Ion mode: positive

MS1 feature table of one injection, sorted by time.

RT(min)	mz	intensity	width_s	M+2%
17.01	431.314	2.9e1	3	-
17.01	422.299	2.8e1	4	-
17.01	384.340	2.6e1	4	-
17.01	173.126	2.5e1	4	-
17.01	374.291	8.8e1	3	-
17.01	282.273	7.5e1	3	-
17.01	254.240	7.2e1	4	-
17.01	376.306	6.2e1	3	-
17.01	212.194	5.4e1	4	-
17.01	392.300	5.1e1	5	-
17.01	296.286	2.8e1	4	-
17.02	339.640	8.8e1	3	-
17.02	268.254	7.9e1	4	-
17.02	1034.952	3.0e1	3	-
17.02	336.316	2.5e1	5	-
17.02	341.146	2.5e1	6	-
17.04	687.639	3.6e1	8	-
17.04	209.149	3.1e1	4	-
17.05	706.677	5.7e1	5	-
17.05	906.802	2.1e1	4	-
17.06	669.587	5.4e1	4	-
17.06	598.505	4.0e1	6	-
17.06	744.711	3.8e1	8	-
17.06	511.475	3.2e1	5	-
17.06	547.477	3.2e1	2	-
17.06	186.142	2.0e1	5	-
17.06	540.531	8.1e1	5	-
17.06	629.548	6.1e1	7	-
17.06	498.877	5.4e1	5	-
17.06	393.286	4.5e1	4	-
17.06	598.606	3.9e1	5	-
17.06	625.520	3.8e1	4	-
17.06	537.892	3.3e1	8	-
17.06	341.262	2.9e1	5	-
17.06	509.466	2.9e1	2	-
17.06	490.427	2.4e1	4	-
17.06	517.429	2.4e1	5	-
17.06	663.440	2.3e1	4	-
17.07	656.590	8.1e1	10	-
17.07	510.491	7.9e1	5	-
17.07	690.660	7.7e1	6	-
17.07	643.568	6.8e1	9	-
17.07	716.676	5.7e1	6	-
17.07	523.487	4.8e1	6	-
17.07	667.657	4.6e1	5	-
17.07	469.914	4.4e1	4	-
17.07	444.324	2.1e1	6	-
17.07	466.419	2.0e1	4	-
17.08	595.579	8.4e1	6	-
17.08	688.657	7.6e1	6	-
17.08	362.915	7.5e1	5	-
17.08	670.610	6.4e1	5	-
17.08	575.517	6.0e1	5	-
17.08	504.440	3.8e1	8	-
17.08	519.437	2.9e1	2	-
17.08	681.685	2.9e1	4	-
17.08	488.395	2.4e1	3	-
17.09	645.584	8.3e1	13	-
17.09	637.620	8.1e1	3	-
17.09	603.534	7.6e1	9	-
17.09	614.546	7.1e1	9	-
17.09	508.472	6.6e1	21	-
17.09	601.518	5.6e1	7	-
17.09	587.513	4.5e1	6	-
17.09	673.616	4.5e1	5	-
17.09	685.628	4.2e1	5	-
17.09	545.458	3.9e1	5	-
17.09	411.332	3.3e1	8	-
17.09	391.277	2.5e1	7	-
17.09	760.709	2.2e1	5	-
17.10	565.532	8.8e1	5	-
17.10	522.481	7.9e1	9	-
17.10	657.581	5.1e1	11	-
17.10	625.634	4.9e1	4	-
17.10	542.542	4.8e1	6	-
17.10	714.663	4.7e1	8	-
17.10	507.450	4.1e1	7	-
17.10	480.442	3.7e1	5	-
17.10	744.698	3.7e1	8	-
17.10	741.842	2.6e1	6	-
17.10	357.254	2.3e1	5	-
17.11	581.555	8.9e1	4	-
17.11	563.518	7.1e1	16	-
17.11	640.594	7.0e1	3	-
17.11	659.599	6.7e1	4	-
17.11	663.628	6.5e1	6	-
17.11	549.498	6.0e1	16	-
17.11	639.627	5.5e1	11	-
17.11	679.665	4.5e1	3	-
17.11	724.653	3.7e1	5	-
17.11	452.415	2.8e1	2	-
17.11	715.651	2.7e1	4	-
17.11	493.437	2.5e1	5	-
17.12	560.495	8.1e1	7	-
17.12	546.481	7.1e1	14	-
17.12	684.621	6.4e1	7	-
17.12	675.629	6.4e1	4	-
17.12	586.513	6.1e1	8	-
17.12	629.559	5.3e1	3	-
17.12	498.481	4.7e1	9	-
